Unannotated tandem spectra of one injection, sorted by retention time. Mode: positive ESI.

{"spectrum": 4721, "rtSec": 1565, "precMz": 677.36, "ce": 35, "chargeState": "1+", "peaks": [[267.22, 36], [285.29, 142], [309.21, 20], [351.37, 26], [375.32, 66], [383.33, 20], [393.28, 102], [411.37, 999], [429.36, 537], [545.94, 24], [615.31, 35], [623.13, 21], [645.24, 44], [659.19, 103]]}

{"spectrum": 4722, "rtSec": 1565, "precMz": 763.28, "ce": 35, "peaks": [[411.40, 40], [572.89, 44], [586.32, 53], [608.12, 84], [630.88, 78], [706.54, 61], [713.27, 194], [719.61, 84], [724.42, 93], [727.26, 57], [731.00, 105], [739.37, 64], [745.08, 999], [751.31, 53]]}

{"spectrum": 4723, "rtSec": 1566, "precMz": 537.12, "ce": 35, "peaks": [[361.12, 999]]}

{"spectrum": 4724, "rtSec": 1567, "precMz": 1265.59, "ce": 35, "peaks": [[593.30, 145], [737.21, 999], [1026.93, 180], [1082.33, 647], [1085.52, 538], [1203.51, 699]]}

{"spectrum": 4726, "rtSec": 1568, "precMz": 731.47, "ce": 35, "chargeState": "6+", "peaks": [[688.69, 87], [693.49, 112], [709.75, 69], [793.65, 134], [795.64, 90], [799.20, 437], [805.96, 73], [822.76, 145], [826.31, 443], [828.26, 157], [831.87, 999], [950.22, 76], [998.52, 90], [1005.11, 96]]}

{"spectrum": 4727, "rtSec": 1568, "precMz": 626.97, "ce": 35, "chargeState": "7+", "peaks": [[229.12, 172], [608.41, 141], [661.66, 546], [662.98, 211], [666.25, 728], [685.92, 152], [688.75, 999], [692.55, 127], [693.44, 680], [699.21, 174], [716.27, 139], [793.50, 336], [795.56, 206], [799.19, 814]]}

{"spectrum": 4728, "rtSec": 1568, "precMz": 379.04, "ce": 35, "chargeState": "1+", "peaks": [[309.96, 312], [310.95, 999]]}

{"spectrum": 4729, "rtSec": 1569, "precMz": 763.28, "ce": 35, "peaks": [[437.17, 63], [553.73, 78], [577.38, 116], [587.29, 98], [601.07, 89], [657.20, 74], [661.62, 143], [713.13, 155], [729.81, 101], [731.28, 138], [738.26, 93], [745.05, 999], [745.75, 75], [747.02, 104]]}

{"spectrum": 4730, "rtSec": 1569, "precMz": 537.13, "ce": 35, "peaks": [[361.09, 999]]}

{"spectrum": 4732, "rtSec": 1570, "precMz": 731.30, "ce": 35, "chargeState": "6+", "peaks": [[229.24, 59], [666.34, 78], [693.43, 152], [709.84, 146], [793.73, 168], [795.64, 84], [799.25, 411], [806.39, 80], [822.28, 127], [823.02, 99], [826.29, 334], [828.06, 121], [831.97, 999], [838.76, 102]]}

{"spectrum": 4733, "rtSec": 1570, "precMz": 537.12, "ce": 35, "peaks": [[361.09, 999]]}

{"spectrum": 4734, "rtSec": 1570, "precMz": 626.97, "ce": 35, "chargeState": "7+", "peaks": [[229.19, 209], [581.75, 173], [594.38, 211], [608.41, 265], [661.59, 720], [666.19, 891], [685.92, 293], [688.74, 816], [690.26, 179], [692.65, 312], [693.46, 999], [699.21, 255], [793.61, 291], [799.22, 990]]}

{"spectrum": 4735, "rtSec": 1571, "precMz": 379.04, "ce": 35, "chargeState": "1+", "peaks": [[310.08, 420], [311.06, 999]]}

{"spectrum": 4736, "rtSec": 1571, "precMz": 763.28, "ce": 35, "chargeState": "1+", "peaks": [[332.22, 256], [337.60, 215], [557.87, 305], [570.44, 220], [658.65, 193], [696.75, 276], [714.01, 305], [715.21, 496], [723.06, 322], [726.17, 397], [731.11, 429], [741.30, 377], [745.18, 999], [750.23, 440]]}

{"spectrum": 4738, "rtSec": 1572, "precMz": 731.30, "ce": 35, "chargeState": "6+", "peaks": [[666.36, 74], [693.33, 155], [790.30, 66], [793.65, 183], [795.69, 187], [799.32, 698], [818.29, 65], [822.55, 121], [826.34, 540], [828.17, 151], [831.91, 999], [838.39, 123], [950.36, 74], [984.12, 107]]}

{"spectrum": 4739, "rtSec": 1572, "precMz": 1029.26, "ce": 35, "peaks": [[985.65, 240], [989.79, 562], [990.64, 277], [991.37, 293], [992.96, 505], [995.88, 999], [997.95, 570], [998.98, 360], [1001.21, 974], [1005.27, 687], [1007.58, 767], [1008.25, 514], [1011.49, 338], [1012.51, 304]]}

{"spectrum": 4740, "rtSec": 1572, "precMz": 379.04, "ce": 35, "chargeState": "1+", "peaks": [[309.97, 335], [310.96, 999]]}

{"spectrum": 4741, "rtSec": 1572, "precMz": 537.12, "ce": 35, "peaks": [[361.11, 999]]}

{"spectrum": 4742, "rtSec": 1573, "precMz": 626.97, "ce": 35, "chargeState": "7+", "peaks": [[229.23, 141], [608.28, 139], [661.53, 476], [666.26, 900], [685.84, 240], [688.87, 862], [690.27, 176], [693.02, 381], [693.65, 481], [716.41, 144], [754.56, 171], [793.39, 167], [795.44, 183], [799.19, 999]]}

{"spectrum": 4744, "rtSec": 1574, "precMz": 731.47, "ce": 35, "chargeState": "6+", "peaks": [[688.49, 153], [693.56, 200], [709.48, 110], [793.62, 189], [795.69, 99], [799.29, 797], [822.73, 162], [826.27, 841], [828.29, 318], [831.90, 999], [838.72, 165], [950.17, 118], [998.69, 188], [1005.29, 110]]}

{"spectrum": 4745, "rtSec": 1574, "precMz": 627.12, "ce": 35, "peaks": [[229.25, 850], [549.13, 322], [558.13, 478], [566.13, 318], [572.78, 446], [573.43, 369], [577.83, 332], [581.91, 717], [587.29, 339], [590.83, 285], [594.28, 529], [597.01, 423], [604.45, 460], [608.36, 999]]}

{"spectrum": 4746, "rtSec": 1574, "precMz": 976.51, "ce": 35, "peaks": [[479.25, 134], [554.54, 171], [652.52, 197], [696.07, 25], [719.69, 53], [732.59, 151], [741.07, 56], [811.14, 129], [814.25, 245], [877.00, 646], [952.93, 999], [958.73, 68]]}

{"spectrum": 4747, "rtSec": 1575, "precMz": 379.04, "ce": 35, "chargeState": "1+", "peaks": [[310.00, 297], [311.04, 999]]}

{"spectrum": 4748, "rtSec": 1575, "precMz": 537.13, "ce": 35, "peaks": [[361.13, 999]]}

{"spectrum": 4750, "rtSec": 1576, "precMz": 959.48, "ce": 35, "peaks": [[332.84, 111], [339.57, 79], [599.35, 41], [617.29, 198], [635.27, 126], [692.54, 123], [731.40, 747], [779.28, 131], [783.55, 70], [797.29, 999], [798.01, 170], [839.35, 102], [913.09, 96], [941.77, 189]]}

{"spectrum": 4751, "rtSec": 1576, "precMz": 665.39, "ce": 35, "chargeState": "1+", "peaks": [[330.27, 114], [345.06, 105], [407.17, 154], [418.63, 118], [435.43, 98], [453.26, 215], [471.15, 999], [488.26, 120], [553.63, 149], [619.86, 159], [628.65, 278], [629.28, 356], [633.94, 169], [647.09, 436]]}

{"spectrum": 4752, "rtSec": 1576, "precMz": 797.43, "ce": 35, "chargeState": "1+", "peaks": [[471.04, 370], [602.09, 281], [602.83, 279], [635.32, 299], [711.37, 360], [748.67, 323], [761.34, 297], [763.18, 230], [765.29, 359], [769.49, 490], [773.90, 238], [780.12, 999], [785.79, 461], [788.07, 543]]}

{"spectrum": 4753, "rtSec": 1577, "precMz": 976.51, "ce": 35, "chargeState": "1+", "peaks": [[321.95, 351], [400.13, 182], [415.24, 281], [635.33, 253], [651.08, 559], [747.42, 972], [810.38, 929], [862.11, 916], [931.49, 199], [957.88, 999]]}

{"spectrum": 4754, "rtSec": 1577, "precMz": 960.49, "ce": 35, "peaks": [[277.10, 98], [404.74, 402], [447.23, 255], [527.90, 41], [689.22, 318], [795.13, 330], [798.43, 999], [835.49, 194], [866.13, 383], [884.74, 420], [924.52, 465], [937.80, 356], [943.67, 540]]}

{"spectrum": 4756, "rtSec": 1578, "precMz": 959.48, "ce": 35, "peaks": [[293.45, 275], [333.72, 262], [392.78, 430], [489.07, 128], [515.33, 380], [534.20, 221], [635.34, 388], [645.29, 289], [727.40, 202], [797.44, 999], [926.80, 70]]}

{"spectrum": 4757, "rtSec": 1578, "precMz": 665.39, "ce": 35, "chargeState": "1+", "peaks": [[324.18, 89], [407.55, 117], [435.35, 269], [441.33, 75], [453.21, 486], [471.26, 999], [540.82, 129], [584.38, 158], [629.11, 594], [633.28, 116], [646.14, 116], [647.13, 180], [654.16, 183], [665.63, 77]]}

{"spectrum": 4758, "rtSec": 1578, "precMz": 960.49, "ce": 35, "peaks": [[419.32, 343], [493.42, 228], [618.38, 239], [709.83, 615], [798.30, 372], [802.10, 999], [836.13, 429], [848.21, 258], [862.22, 451], [863.56, 210], [873.34, 300], [906.37, 429], [924.81, 213], [941.71, 289]]}

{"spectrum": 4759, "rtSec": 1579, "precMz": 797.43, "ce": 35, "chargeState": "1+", "peaks": [[453.14, 437], [469.30, 285], [596.08, 321], [603.40, 280], [622.19, 269], [630.78, 265], [645.46, 296], [694.28, 324], [700.43, 629], [709.23, 530], [722.81, 312], [755.56, 999], [760.31, 335], [761.97, 312]]}

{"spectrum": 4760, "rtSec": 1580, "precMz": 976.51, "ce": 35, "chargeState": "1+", "peaks": [[429.40, 212], [535.07, 77], [651.93, 55], [742.42, 323], [770.67, 55], [786.28, 191], [807.25, 236], [810.36, 308], [913.46, 999]]}

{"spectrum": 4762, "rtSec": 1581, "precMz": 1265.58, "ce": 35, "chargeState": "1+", "peaks": [[704.95, 97], [1163.30, 999]]}

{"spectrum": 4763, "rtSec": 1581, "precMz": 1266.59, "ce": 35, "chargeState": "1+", "peaks": [[815.61, 116], [844.20, 111], [1016.83, 101], [1107.62, 116], [1111.36, 336], [1232.43, 999]]}

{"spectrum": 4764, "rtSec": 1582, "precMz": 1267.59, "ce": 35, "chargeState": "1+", "peaks": [[624.99, 999], [902.48, 687], [1135.39, 152]]}

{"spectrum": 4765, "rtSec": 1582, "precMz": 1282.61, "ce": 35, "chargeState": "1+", "peaks": [[691.22, 243], [946.58, 125], [1119.80, 150], [1236.09, 999]]}

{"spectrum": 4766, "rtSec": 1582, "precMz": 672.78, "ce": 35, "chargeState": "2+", "peaks": [[346.15, 281], [411.06, 886], [496.35, 385], [497.54, 405], [566.43, 327], [604.88, 359], [654.95, 406], [662.53, 647], [748.52, 366], [755.08, 999], [772.52, 460], [853.37, 567], [888.91, 493], [953.12, 460]]}

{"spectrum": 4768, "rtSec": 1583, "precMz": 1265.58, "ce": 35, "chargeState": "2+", "peaks": [[455.18, 755], [1246.30, 342], [1247.33, 820], [1422.78, 999]]}

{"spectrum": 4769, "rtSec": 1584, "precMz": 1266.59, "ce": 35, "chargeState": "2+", "peaks": [[697.84, 401], [957.61, 192], [1230.62, 146], [1375.07, 999], [1394.01, 408], [1617.39, 276], [1639.47, 203], [1640.92, 100]]}

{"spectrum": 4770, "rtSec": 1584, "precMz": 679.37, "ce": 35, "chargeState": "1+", "peaks": [[411.09, 210], [421.25, 216], [439.01, 143], [457.10, 999], [503.02, 780], [508.02, 190], [569.14, 152], [615.24, 302], [629.06, 393], [632.71, 184], [634.16, 153], [643.45, 187], [647.25, 665], [661.23, 411]]}

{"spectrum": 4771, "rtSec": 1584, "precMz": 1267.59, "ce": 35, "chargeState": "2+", "peaks": [[1234.73, 581], [1449.62, 999], [1543.95, 394]]}

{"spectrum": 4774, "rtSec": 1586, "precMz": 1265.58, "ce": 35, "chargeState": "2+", "peaks": [[1102.36, 62], [1221.09, 999], [1403.23, 327], [1428.75, 458], [1448.99, 445]]}

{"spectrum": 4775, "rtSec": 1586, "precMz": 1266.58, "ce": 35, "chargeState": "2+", "peaks": [[603.44, 119], [1164.74, 344], [1391.33, 64], [1451.45, 999], [1681.98, 816], [1989.56, 131], [1991.82, 211]]}

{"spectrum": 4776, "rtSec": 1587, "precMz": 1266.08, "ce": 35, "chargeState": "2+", "peaks": [[1206.23, 270], [1400.46, 852], [1435.70, 608], [1448.68, 999]]}

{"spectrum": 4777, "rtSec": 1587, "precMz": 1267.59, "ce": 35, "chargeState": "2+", "peaks": [[942.27, 297], [1194.02, 359], [1341.31, 406], [1343.45, 153], [1356.74, 999], [1437.72, 708], [1658.57, 585], [1841.27, 189], [1842.47, 162]]}

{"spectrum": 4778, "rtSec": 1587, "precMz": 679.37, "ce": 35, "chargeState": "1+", "peaks": [[217.56, 135], [325.12, 195], [410.94, 170], [457.22, 247], [480.49, 141], [484.10, 225], [503.03, 444], [519.60, 110], [597.16, 232], [614.96, 151], [633.21, 369], [647.19, 999], [656.65, 395], [660.87, 381]]}

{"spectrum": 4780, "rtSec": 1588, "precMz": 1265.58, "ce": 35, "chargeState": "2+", "peaks": [[961.37, 54], [1064.38, 179], [1427.43, 999], [1448.65, 74], [1682.50, 944]]}

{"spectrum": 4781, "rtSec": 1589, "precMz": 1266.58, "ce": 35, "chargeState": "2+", "peaks": [[777.60, 114], [971.69, 474], [1057.68, 220], [1132.24, 142], [1137.20, 66], [1409.36, 633], [1413.17, 657], [1444.36, 74], [1452.72, 999], [1522.63, 444], [1643.11, 681], [1763.19, 559], [1860.01, 715], [1889.37, 737]]}

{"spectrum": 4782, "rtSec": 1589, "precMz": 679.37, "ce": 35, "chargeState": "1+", "peaks": [[359.07, 80], [439.33, 115], [457.02, 90], [484.38, 213], [503.14, 291], [508.38, 73], [517.15, 86], [606.14, 106], [614.92, 84], [629.41, 132], [647.09, 999], [661.18, 406], [667.43, 95], [669.92, 88]]}

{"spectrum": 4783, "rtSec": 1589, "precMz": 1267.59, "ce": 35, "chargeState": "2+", "peaks": [[960.39, 371], [1026.16, 800], [1115.40, 318], [1518.56, 165], [1519.46, 145], [1720.55, 999], [1735.28, 224]]}

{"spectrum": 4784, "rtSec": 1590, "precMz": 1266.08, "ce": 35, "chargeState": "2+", "peaks": [[1188.61, 440], [1447.76, 714], [1569.61, 999], [1669.57, 637], [1690.53, 697], [1833.76, 277]]}

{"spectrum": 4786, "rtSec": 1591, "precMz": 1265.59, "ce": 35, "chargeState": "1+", "peaks": [[1007.14, 203], [1097.58, 999]]}

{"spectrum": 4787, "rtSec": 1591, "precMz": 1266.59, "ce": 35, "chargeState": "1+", "peaks": [[758.54, 429], [829.68, 152], [1072.72, 999]]}

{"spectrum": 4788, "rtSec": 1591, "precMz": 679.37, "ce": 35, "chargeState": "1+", "peaks": [[359.23, 65], [439.49, 121], [464.21, 66], [484.42, 64], [502.89, 136], [508.18, 87], [522.22, 91], [615.34, 123], [620.58, 138], [629.17, 77], [633.17, 113], [635.03, 53], [647.19, 999], [661.24, 185]]}

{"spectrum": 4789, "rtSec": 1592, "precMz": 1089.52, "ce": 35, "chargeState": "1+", "peaks": [[387.51, 430], [473.74, 400], [510.25, 357], [572.47, 467], [573.59, 527], [734.32, 366], [735.34, 754], [753.48, 959], [851.64, 356], [912.80, 621], [917.52, 435], [926.75, 999], [1066.94, 956], [1071.38, 664]]}

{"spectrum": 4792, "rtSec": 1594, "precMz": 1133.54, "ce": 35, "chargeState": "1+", "peaks": [[970.01, 999]]}

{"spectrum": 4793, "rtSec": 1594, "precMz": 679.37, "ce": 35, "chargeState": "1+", "peaks": [[432.78, 125], [503.01, 191], [517.06, 81], [524.18, 205], [568.86, 83], [603.37, 122], [614.36, 77], [615.44, 100], [629.33, 219], [633.12, 133], [635.16, 176], [647.31, 999], [656.02, 103], [660.97, 277]]}

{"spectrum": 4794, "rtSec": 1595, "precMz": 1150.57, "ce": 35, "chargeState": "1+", "peaks": [[859.59, 958], [1056.56, 999], [1057.35, 813]]}

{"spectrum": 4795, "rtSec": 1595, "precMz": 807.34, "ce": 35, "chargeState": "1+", "peaks": [[448.14, 13], [490.21, 19], [522.17, 19], [613.18, 350], [645.20, 138], [652.17, 57], [684.09, 41], [757.33, 14], [775.19, 999]]}

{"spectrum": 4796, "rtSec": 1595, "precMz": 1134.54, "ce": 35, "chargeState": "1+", "peaks": [[850.43, 532], [874.27, 433], [878.84, 475], [972.25, 366], [1004.80, 999], [1106.84, 247], [1116.64, 322], [1120.31, 478]]}

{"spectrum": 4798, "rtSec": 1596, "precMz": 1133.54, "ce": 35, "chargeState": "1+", "peaks": [[647.23, 662], [665.12, 186], [971.48, 999], [1116.05, 541]]}

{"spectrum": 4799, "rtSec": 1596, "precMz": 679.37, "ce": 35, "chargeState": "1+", "peaks": [[412.33, 169], [439.67, 140], [457.30, 264], [466.30, 130], [484.80, 166], [500.51, 161], [503.03, 251], [590.83, 197], [609.89, 165], [629.41, 152], [635.40, 107], [647.15, 999], [656.13, 219], [660.27, 159]]}

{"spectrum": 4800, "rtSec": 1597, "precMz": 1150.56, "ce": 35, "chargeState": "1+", "peaks": [[723.39, 239], [988.35, 458], [1029.66, 135], [1058.73, 244], [1073.98, 999]]}

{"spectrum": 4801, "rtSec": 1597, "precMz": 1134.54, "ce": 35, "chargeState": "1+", "peaks": [[516.49, 82], [606.45, 33], [757.12, 26], [789.86, 33], [796.49, 38], [807.24, 97], [983.79, 150], [986.01, 308], [997.03, 196], [1051.39, 51], [1071.88, 172], [1073.36, 999], [1101.37, 418], [1104.19, 28]]}

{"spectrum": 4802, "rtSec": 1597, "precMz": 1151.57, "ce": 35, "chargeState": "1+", "peaks": [[598.01, 103], [644.47, 45], [1023.74, 494], [1062.57, 108], [1093.62, 254], [1109.39, 153], [1110.49, 156], [1133.93, 579], [1136.85, 999]]}

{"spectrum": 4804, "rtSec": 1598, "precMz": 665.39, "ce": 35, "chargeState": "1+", "peaks": [[345.03, 274], [346.62, 218], [389.59, 213], [453.11, 421], [471.30, 999], [553.20, 232], [577.11, 604], [578.16, 194], [597.07, 195], [627.46, 967], [629.07, 890], [633.11, 996], [646.29, 812], [647.08, 434]]}

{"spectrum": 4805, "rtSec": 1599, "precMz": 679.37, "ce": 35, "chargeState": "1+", "peaks": [[323.23, 213], [503.02, 309], [548.84, 249], [626.92, 373], [629.38, 268], [643.20, 352], [645.23, 277], [647.24, 999], [656.28, 227], [661.10, 220], [662.34, 399], [665.89, 215], [667.45, 481], [668.60, 510]]}

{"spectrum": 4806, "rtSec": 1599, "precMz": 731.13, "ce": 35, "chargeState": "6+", "peaks": [[229.20, 60], [693.37, 175], [709.80, 77], [790.19, 96], [793.66, 226], [795.70, 129], [799.32, 569], [806.10, 89], [822.84, 222], [826.31, 504], [828.36, 217], [831.94, 999], [950.11, 62], [998.72, 159]]}

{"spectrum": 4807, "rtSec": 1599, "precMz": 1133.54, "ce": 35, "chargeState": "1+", "peaks": [[397.40, 177], [722.28, 95], [854.37, 80], [957.71, 103], [1020.54, 74], [1033.19, 898], [1033.94, 51], [1097.05, 84], [1107.68, 999], [1111.69, 338], [1115.47, 89]]}

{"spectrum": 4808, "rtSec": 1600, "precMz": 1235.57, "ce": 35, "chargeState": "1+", "peaks": [[1160.00, 516], [1162.71, 476], [1184.75, 475], [1186.29, 470], [1189.54, 838], [1191.36, 999], [1192.85, 441], [1193.53, 433], [1194.47, 557], [1195.31, 844], [1201.69, 739], [1206.19, 816], [1212.53, 656], [1217.22, 731]]}

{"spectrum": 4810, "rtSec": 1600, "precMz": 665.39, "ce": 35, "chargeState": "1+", "peaks": [[345.22, 358], [407.40, 147], [453.17, 526], [468.94, 195], [471.08, 999], [567.82, 177], [576.99, 175], [620.47, 140], [629.26, 387], [631.50, 164], [643.57, 203], [646.71, 239], [649.00, 321], [654.29, 164]]}

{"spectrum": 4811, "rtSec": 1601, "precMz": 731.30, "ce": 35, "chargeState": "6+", "peaks": [[693.54, 97], [709.48, 108], [790.35, 106], [793.65, 100], [795.98, 62], [799.28, 478], [806.12, 62], [822.71, 128], [826.39, 484], [828.04, 130], [831.94, 999], [838.58, 73], [850.22, 80], [998.65, 75]]}

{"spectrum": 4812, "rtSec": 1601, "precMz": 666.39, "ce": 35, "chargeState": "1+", "peaks": [[329.11, 228], [362.31, 505], [454.08, 370], [466.12, 298], [472.35, 331], [494.93, 999], [566.25, 428], [577.39, 253], [578.24, 260], [579.95, 291], [630.20, 611], [632.71, 626], [648.25, 908], [655.32, 501]]}

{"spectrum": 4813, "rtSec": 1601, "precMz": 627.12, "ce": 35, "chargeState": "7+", "peaks": [[587.38, 125], [608.35, 164], [661.53, 326], [663.32, 130], [666.22, 736], [678.70, 130], [685.90, 199], [688.73, 999], [693.48, 683], [699.06, 200], [716.43, 145], [793.59, 419], [799.13, 499], [799.78, 322]]}

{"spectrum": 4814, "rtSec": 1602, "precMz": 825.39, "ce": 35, "peaks": [[269.23, 58], [549.41, 100], [655.92, 76], [660.19, 81], [662.33, 38], [663.08, 134], [706.93, 221], [734.13, 999], [734.86, 315], [736.63, 33], [750.84, 43], [766.01, 103], [807.28, 83], [808.37, 87]]}

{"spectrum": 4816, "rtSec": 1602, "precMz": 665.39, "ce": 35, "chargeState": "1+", "peaks": [[407.38, 114], [435.41, 278], [453.09, 591], [470.99, 999], [471.61, 216], [487.18, 168], [489.11, 106], [512.83, 101], [541.20, 126], [576.95, 173], [627.04, 108], [629.11, 790], [646.87, 387], [647.68, 165]]}

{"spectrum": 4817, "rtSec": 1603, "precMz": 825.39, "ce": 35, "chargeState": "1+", "peaks": [[305.15, 46], [347.24, 75], [441.39, 91], [629.58, 104], [662.49, 46], [663.20, 121], [731.55, 495], [734.37, 999], [770.43, 64], [780.57, 129], [793.18, 233], [802.70, 81], [806.92, 53], [808.09, 110]]}

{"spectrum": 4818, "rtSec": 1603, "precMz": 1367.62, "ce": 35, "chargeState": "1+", "peaks": [[495.20, 999], [558.98, 849], [1013.47, 870], [1142.28, 288], [1187.80, 207]]}

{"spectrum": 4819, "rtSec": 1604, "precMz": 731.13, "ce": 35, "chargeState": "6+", "peaks": [[688.98, 83], [693.37, 189], [709.51, 115], [793.77, 193], [795.72, 132], [799.32, 436], [822.83, 266], [826.35, 730], [828.19, 156], [831.87, 999], [838.10, 63], [849.96, 65], [984.07, 72], [991.27, 104]]}

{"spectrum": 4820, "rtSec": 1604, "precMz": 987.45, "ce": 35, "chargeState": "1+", "peaks": [[454.13, 143], [677.18, 150], [698.51, 66], [781.14, 228], [792.67, 276], [823.09, 203], [908.27, 76], [911.52, 591], [912.26, 125], [923.41, 102], [936.85, 40], [965.09, 217], [968.45, 999]]}

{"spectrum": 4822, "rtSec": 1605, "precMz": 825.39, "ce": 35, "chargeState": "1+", "peaks": [[548.60, 40], [629.61, 79], [657.22, 49], [662.82, 102], [663.50, 35], [686.68, 57], [712.25, 80], [731.27, 94], [734.28, 999], [756.41, 33], [778.31, 36], [793.10, 49], [799.88, 68], [807.34, 62]]}

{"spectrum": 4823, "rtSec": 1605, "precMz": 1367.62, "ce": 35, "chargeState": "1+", "peaks": [[1069.42, 999]]}

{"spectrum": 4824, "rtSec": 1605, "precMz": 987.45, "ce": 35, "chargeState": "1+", "peaks": [[324.12, 79], [564.05, 484], [567.07, 71], [649.24, 110], [651.50, 133], [751.58, 999], [772.31, 288], [807.00, 208], [839.12, 239]]}

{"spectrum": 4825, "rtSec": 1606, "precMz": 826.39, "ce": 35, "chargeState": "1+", "peaks": [[462.36, 284], [572.29, 271], [616.12, 435], [634.61, 273], [732.94, 999], [735.17, 529], [740.50, 288], [752.28, 618], [752.94, 660], [759.89, 277], [778.38, 779], [779.86, 290], [803.94, 304], [808.26, 781]]}

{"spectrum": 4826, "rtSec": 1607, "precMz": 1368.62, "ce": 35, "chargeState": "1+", "peaks": [[718.21, 156], [848.44, 101], [1064.60, 999], [1349.97, 203]]}

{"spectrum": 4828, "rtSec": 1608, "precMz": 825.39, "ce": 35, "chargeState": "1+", "peaks": [[423.13, 147], [441.06, 99], [449.29, 99], [554.76, 190], [653.78, 134], [656.90, 824], [696.22, 99], [705.38, 116], [731.92, 575], [734.14, 999], [749.31, 143], [774.32, 98], [802.47, 219], [806.78, 171]]}

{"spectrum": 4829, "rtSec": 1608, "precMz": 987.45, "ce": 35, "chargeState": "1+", "peaks": [[563.38, 99], [857.45, 342], [880.24, 145], [959.01, 999]]}

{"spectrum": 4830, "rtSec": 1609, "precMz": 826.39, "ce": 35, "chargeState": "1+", "peaks": [[657.60, 818], [686.81, 349], [695.81, 971], [729.07, 284], [731.09, 541], [735.89, 968], [738.60, 427], [745.75, 845], [785.32, 999], [800.23, 699], [803.23, 338], [804.02, 297], [806.81, 593], [808.06, 353]]}

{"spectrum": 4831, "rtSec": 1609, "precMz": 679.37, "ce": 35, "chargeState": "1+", "peaks": [[248.97, 261], [457.26, 656], [491.22, 311], [502.93, 737], [583.38, 323], [598.19, 398], [605.35, 259], [629.34, 470], [633.25, 375], [636.10, 395], [647.13, 912], [657.93, 527], [661.19, 778], [667.27, 999]]}

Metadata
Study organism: Spinacia oleracea
Instrument: LTQ-FT (Thermo Fisher Scientific)
Run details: organism: Spinacia oleracea; tissue: leaf; cultivar: Kurohaminstarland
Study: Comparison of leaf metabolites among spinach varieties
